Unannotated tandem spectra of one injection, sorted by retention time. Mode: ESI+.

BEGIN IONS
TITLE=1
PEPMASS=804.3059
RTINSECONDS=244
488.191 3
487.174 2
486.171 6
472.180 2
471.182 26
470.179 100
469.164 5
468.162 5
452.164 6
358.117 12
357.115 80
339.047 3
285.057 16
257.063 8
END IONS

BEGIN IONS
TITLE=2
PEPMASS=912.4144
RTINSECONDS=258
470.176 11
430.186 29
413.178 9
412.176 41
394.166 13
384.181 24
380.150 32
369.169 20
363.125 10
362.138 12
288.132 18
287.128 100
255.101 39
170.045 13
END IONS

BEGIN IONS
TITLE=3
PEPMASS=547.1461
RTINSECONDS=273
459.163 11
387.107 4
371.075 3
353.066 5
345.097 4
344.085 3
343.081 18
321.131 5
301.071 11
259.060 10
255.102 3
218.053 15
217.050 100
117.055 6
END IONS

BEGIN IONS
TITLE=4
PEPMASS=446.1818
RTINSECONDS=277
378.134 8
367.154 12
350.139 9
271.096 13
268.174 19
267.170 100
255.101 8
253.086 13
251.147 18
250.144 95
243.102 7
227.107 9
137.060 23
72.082 32
END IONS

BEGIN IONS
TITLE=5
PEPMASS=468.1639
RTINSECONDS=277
468.162 100
466.232 7
452.189 9
210.121 9
209.117 11
136.084 8
135.081 15
121.065 6
117.055 14
115.076 5
107.050 10
101.060 15
73.066 11
70.066 6
END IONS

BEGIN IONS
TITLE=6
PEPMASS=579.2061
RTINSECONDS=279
313.126 10
312.113 4
311.111 32
293.136 14
292.087 11
291.084 100
255.102 4
239.053 4
219.027 14
173.096 3
135.081 3
134.118 3
121.065 3
117.055 3
END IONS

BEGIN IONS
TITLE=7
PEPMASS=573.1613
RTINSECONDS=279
413.087 5
396.081 5
395.076 25
353.067 3
311.110 4
269.102 8
259.059 5
251.091 6
218.053 14
217.050 100
213.076 3
179.034 6
117.055 3
101.060 7
END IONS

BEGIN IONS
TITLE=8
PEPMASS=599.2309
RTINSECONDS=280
330.160 3
329.157 9
313.126 14
312.113 12
311.110 100
309.128 3
239.052 9
183.064 4
END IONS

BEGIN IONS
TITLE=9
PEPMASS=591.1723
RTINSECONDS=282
467.133 4
413.086 7
396.081 5
395.076 30
259.060 3
255.101 4
251.091 3
218.053 14
217.050 100
117.055 3
115.076 4
101.060 3
END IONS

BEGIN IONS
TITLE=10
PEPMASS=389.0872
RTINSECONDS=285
371.076 12
353.066 8
327.050 5
325.034 4
303.050 15
233.081 3
218.053 13
217.050 100
189.055 16
149.024 29
100.113 11
86.097 4
71.087 4
70.066 7
END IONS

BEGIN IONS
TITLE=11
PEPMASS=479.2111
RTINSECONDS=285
479.208 12
391.165 3
353.067 3
221.099 3
210.121 14
209.118 100
191.107 13
173.096 8
161.096 6
136.084 6
135.081 70
105.038 6
103.022 6
75.027 8
END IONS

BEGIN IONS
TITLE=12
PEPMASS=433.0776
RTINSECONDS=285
395.077 8
352.154 8
346.064 21
345.061 100
336.161 5
325.072 6
298.080 5
297.076 14
217.050 16
211.111 7
170.045 6
152.043 12
151.039 81
125.060 7
END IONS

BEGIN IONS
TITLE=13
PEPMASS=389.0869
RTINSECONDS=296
371.075 10
354.068 7
353.065 30
347.076 13
331.045 25
315.050 16
259.060 6
233.081 30
218.053 16
217.050 100
149.024 42
100.113 17
71.087 6
70.066 14
END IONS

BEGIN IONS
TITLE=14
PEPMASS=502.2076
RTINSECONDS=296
395.076 12
343.081 20
334.144 3
301.071 10
263.088 6
259.060 10
255.101 5
247.094 5
239.106 4
218.053 11
217.050 100
170.045 3
117.055 3
115.076 4
END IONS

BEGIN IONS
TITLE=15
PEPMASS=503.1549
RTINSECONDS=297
397.092 8
395.075 9
345.097 10
344.086 4
343.081 18
301.071 9
259.060 10
255.102 4
247.094 3
218.053 11
217.050 100
170.045 3
151.039 7
86.097 4
END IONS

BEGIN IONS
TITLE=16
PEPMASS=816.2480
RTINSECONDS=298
472.190 4
471.182 26
470.179 100
452.169 6
369.058 15
301.072 2
283.133 4
217.050 5
END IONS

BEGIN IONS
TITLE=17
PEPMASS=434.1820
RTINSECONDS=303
352.155 96
334.144 59
295.095 50
269.116 61
267.102 47
257.109 58
256.105 49
255.102 100
253.085 45
227.106 73
217.051 60
151.039 45
121.066 50
117.055 59
END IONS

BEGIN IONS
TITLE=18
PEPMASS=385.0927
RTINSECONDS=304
385.092 24
383.168 6
368.187 5
368.085 8
367.082 29
350.075 9
349.071 45
341.150 8
259.061 5
258.113 6
225.128 7
217.050 100
212.107 30
121.065 4
END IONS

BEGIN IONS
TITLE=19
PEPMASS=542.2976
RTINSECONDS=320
454.183 3
452.169 5
284.158 18
283.154 100
217.050 4
209.117 5
191.107 6
174.100 3
173.096 19
149.081 3
136.084 5
135.081 48
86.097 2
75.045 3
END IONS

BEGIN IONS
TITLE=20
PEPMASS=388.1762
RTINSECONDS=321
388.175 27
369.060 3
347.071 6
346.064 25
345.061 100
331.045 5
328.054 3
327.050 10
317.066 6
299.056 5
261.039 5
257.045 3
217.050 2
121.066 2
END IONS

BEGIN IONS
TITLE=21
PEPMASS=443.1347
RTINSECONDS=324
425.125 5
412.139 11
384.145 6
371.076 28
366.133 5
354.069 24
353.066 100
326.074 6
325.071 25
260.063 6
259.060 39
177.055 5
117.055 5
86.097 6
END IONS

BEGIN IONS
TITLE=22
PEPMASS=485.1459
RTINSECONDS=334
468.163 10
413.086 5
396.080 25
395.076 100
367.079 7
218.053 11
217.050 69
167.070 9
161.060 10
151.039 7
139.076 7
117.055 5
115.076 5
73.066 7
END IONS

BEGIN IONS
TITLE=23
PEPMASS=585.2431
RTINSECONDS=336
452.168 4
305.120 18
304.116 100
233.079 4
217.050 4
214.084 5
211.111 3
209.118 11
207.102 4
141.114 3
135.081 4
117.055 3
115.076 3
70.066 3
END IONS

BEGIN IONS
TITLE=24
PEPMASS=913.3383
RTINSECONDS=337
470.178 17
469.166 26
468.163 100
465.116 2
450.151 4
440.169 2
END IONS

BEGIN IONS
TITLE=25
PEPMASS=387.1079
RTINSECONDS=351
385.187 2
345.060 8
300.095 20
299.092 100
257.081 5
253.123 3
217.050 7
165.089 3
115.076 3
105.071 5
101.060 4
89.061 3
86.097 4
73.066 3
END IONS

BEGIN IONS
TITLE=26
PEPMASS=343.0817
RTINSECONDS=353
343.082 28
341.157 7
326.074 22
325.071 100
310.047 4
303.049 5
298.080 5
297.075 26
297.039 5
283.061 8
281.081 8
269.081 6
181.084 4
105.069 9
END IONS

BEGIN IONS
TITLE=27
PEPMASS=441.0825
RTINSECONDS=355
424.074 12
423.071 54
405.061 20
378.070 11
377.066 39
369.116 6
354.069 23
353.066 100
325.071 8
241.068 6
217.050 9
154.062 11
139.076 7
109.029 7
END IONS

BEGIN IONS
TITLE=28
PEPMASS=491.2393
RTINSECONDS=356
410.159 58
396.143 100
380.150 79
334.144 53
281.118 69
255.100 54
253.123 77
243.102 53
211.112 51
170.045 52
167.070 56
145.050 56
139.076 66
127.039 79
END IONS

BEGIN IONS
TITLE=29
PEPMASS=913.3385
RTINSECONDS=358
470.176 8
469.166 25
468.163 100
450.153 4
437.138 4
436.137 15
410.119 3
394.126 3
END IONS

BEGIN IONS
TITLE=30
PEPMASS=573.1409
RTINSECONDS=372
319.153 3
232.069 14
231.065 100
151.039 11
147.044 15
85.029 2
END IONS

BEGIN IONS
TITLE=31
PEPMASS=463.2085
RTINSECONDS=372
428.171 55
410.159 46
396.144 100
380.151 37
378.133 44
368.149 32
354.134 30
350.139 30
303.123 31
285.112 47
271.097 74
261.112 28
253.086 40
243.102 40
END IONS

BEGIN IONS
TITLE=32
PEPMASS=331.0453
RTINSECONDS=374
315.040 2
314.038 19
313.998 11
313.035 100
288.058 2
287.055 11
287.006 5
286.003 34
259.060 2
252.015 3
243.992 9
115.076 5
101.060 2
73.066 3
END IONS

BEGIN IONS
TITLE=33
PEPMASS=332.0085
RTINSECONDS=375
314.038 22
313.998 22
313.035 100
287.999 9
287.055 22
287.006 11
286.003 63
259.060 5
252.014 7
243.992 18
135.081 5
115.076 10
101.060 5
73.066 9
END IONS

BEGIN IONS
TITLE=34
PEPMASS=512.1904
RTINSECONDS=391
454.178 6
453.171 27
452.168 100
434.156 4
339.049 4
327.052 4
309.109 10
283.131 7
267.135 4
209.117 7
173.096 3
135.081 3
101.061 4
86.097 5
END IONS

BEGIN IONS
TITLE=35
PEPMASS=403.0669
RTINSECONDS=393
385.055 4
368.048 10
367.045 44
357.061 9
342.069 22
341.066 100
340.054 11
339.050 56
323.055 12
312.059 8
311.055 42
281.117 4
255.065 8
253.122 5
END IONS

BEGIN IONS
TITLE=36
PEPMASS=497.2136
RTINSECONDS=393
229.080 23
228.087 13
227.083 100
221.099 2
191.107 3
183.057 3
173.096 8
161.096 5
136.084 3
135.081 36
105.037 6
103.022 5
75.027 8
61.012 5
END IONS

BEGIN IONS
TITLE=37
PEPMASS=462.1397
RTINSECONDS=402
358.100 4
357.097 15
339.086 12
335.237 5
321.060 3
312.095 4
311.092 18
271.096 2
249.075 5
233.044 4
207.066 3
152.042 9
151.039 100
125.060 11
END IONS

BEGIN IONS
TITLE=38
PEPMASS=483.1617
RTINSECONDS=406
428.279 10
410.269 12
336.241 6
335.237 16
317.227 6
229.080 24
228.087 13
227.083 100
191.107 10
183.058 6
173.096 13
161.096 5
135.081 46
61.012 5
END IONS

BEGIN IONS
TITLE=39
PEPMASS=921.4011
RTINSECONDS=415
474.199 2
473.198 23
472.195 100
455.188 4
454.184 15
269.151 5
236.054 2
226.033 3
182.042 3
END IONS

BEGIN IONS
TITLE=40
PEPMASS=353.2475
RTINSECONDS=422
353.245 100
336.240 20
335.237 71
327.050 19
317.227 20
311.201 17
283.115 29
271.169 34
253.159 20
173.096 45
135.081 75
117.055 32
115.076 23
85.029 22
END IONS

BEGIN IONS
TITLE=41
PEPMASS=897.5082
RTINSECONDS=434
413.288 36
412.285 100
338.256 18
337.253 56
319.242 23
273.149 18
242.126 13
241.122 81
227.143 12
213.128 12
196.061 11
159.117 17
158.081 11
76.040 11
END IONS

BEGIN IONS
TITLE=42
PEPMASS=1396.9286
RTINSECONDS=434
448.305 4
431.298 10
430.295 30
414.291 3
413.288 30
412.284 100
338.256 8
337.252 28
320.245 2
319.242 8
227.143 2
209.133 2
158.081 3
END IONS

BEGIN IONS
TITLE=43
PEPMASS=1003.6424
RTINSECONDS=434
540.221 47
502.316 30
430.294 14
428.280 19
413.288 34
412.285 100
411.273 23
410.269 71
338.256 13
337.252 46
336.240 28
335.237 93
319.242 14
158.081 14
END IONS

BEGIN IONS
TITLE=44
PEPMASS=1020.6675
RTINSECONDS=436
519.351 11
518.347 18
503.320 26
502.316 71
430.295 27
429.283 8
428.280 29
413.288 27
412.284 93
411.272 29
410.269 100
337.252 31
336.241 22
335.237 73
END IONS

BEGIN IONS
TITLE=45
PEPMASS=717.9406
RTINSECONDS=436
506.269 7
505.266 31
504.263 100
503.251 27
502.247 75
431.298 4
430.295 11
413.288 20
412.284 60
338.256 8
337.252 26
319.242 10
227.143 5
158.081 4
END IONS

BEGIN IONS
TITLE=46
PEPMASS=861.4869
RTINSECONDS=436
413.288 28
412.285 100
396.142 35
364.155 32
338.255 16
337.252 61
337.164 16
336.160 61
319.242 24
318.149 32
239.106 26
213.127 19
211.112 26
185.133 22
END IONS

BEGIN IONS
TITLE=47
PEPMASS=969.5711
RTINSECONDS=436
540.223 4
506.278 5
505.272 31
504.268 100
503.254 28
502.251 54
430.294 3
412.285 21
378.170 3
364.155 4
337.252 10
335.238 6
319.242 4
196.061 3
END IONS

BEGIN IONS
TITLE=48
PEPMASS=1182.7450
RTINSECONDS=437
971.577 5
970.575 17
969.570 27
505.266 29
504.263 100
503.251 31
502.248 83
431.298 9
430.295 31
413.288 27
412.285 87
338.256 7
337.253 24
319.242 8
END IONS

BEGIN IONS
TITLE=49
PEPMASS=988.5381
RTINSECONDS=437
540.221 28
525.237 12
524.235 69
523.235 100
522.234 62
521.230 16
520.231 11
506.225 9
505.222 18
486.280 10
436.173 12
413.289 11
412.285 41
337.253 14
END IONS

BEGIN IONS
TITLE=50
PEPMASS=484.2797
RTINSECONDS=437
431.298 15
430.294 25
414.291 11
413.288 60
412.284 100
339.259 4
338.256 19
337.252 41
335.236 4
320.246 6
319.242 12
227.143 5
158.082 5
76.040 4
END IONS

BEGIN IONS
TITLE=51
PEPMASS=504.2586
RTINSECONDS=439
504.264 64
502.249 14
364.155 5
336.160 6
335.238 6
318.149 4
213.127 4
211.112 5
198.076 5
196.061 19
185.133 7
159.117 4
154.050 5
151.039 100
END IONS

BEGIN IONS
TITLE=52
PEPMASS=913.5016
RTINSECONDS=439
430.295 13
428.279 8
413.288 29
412.285 100
352.154 8
338.256 11
337.253 48
335.237 14
319.242 18
230.066 13
227.144 9
212.055 9
159.117 8
76.040 9
END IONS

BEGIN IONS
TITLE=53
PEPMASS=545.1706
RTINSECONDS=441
545.172 17
416.128 7
384.153 27
383.149 100
382.141 22
297.089 14
255.102 6
185.133 6
173.096 4
170.045 4
151.039 10
148.043 8
135.081 4
117.055 7
END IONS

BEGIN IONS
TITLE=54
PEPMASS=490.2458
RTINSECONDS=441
488.298 100
471.291 6
470.289 7
413.265 5
336.159 5
320.164 4
241.123 6
239.107 6
217.050 4
213.128 5
211.112 5
187.113 4
185.133 5
170.045 5
END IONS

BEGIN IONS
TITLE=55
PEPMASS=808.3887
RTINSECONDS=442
430.295 10
428.279 11
413.288 28
412.285 100
410.270 9
338.256 14
337.253 56
336.241 14
335.237 29
319.243 21
227.143 14
209.133 9
158.081 9
76.040 11
END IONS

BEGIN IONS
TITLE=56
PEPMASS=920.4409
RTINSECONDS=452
488.298 3
474.204 3
473.197 26
472.194 100
471.236 15
470.178 4
455.187 4
454.184 12
436.175 2
267.135 2
241.120 2
237.056 6
236.053 67
END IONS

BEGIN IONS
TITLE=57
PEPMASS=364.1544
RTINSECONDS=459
364.153 60
346.144 24
336.159 34
318.150 33
306.149 35
288.139 31
263.107 55
239.107 28
211.112 22
143.071 27
115.076 100
105.071 40
101.060 44
73.066 30
END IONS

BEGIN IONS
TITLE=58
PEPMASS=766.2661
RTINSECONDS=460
456.190 3
455.187 25
454.183 100
436.172 3
335.126 3
273.084 16
272.081 94
267.137 2
241.122 2
218.043 2
END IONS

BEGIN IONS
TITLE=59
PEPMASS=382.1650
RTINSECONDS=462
382.164 54
364.154 48
354.170 36
336.160 73
306.149 40
265.123 32
253.123 40
239.107 100
225.127 35
213.127 53
211.112 97
185.133 53
170.045 42
105.071 72
END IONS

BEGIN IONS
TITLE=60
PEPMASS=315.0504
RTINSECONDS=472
315.051 13
299.050 3
298.043 19
297.040 100
275.055 3
274.045 7
273.039 21
269.117 4
172.089 3
171.065 3
165.091 13
111.043 3
109.028 6
101.059 3
END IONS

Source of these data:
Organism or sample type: Fusarium fujikuroi
Instrument: Q Exactive
Sample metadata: medium: low-nitrogen ICI medium (6 mM NH4NO3); treatment: conditioned medium of R. solanacearum ΔrmyA mutant (no ralsolamycin); material: culture extract
Study: Fusarium
MassIVE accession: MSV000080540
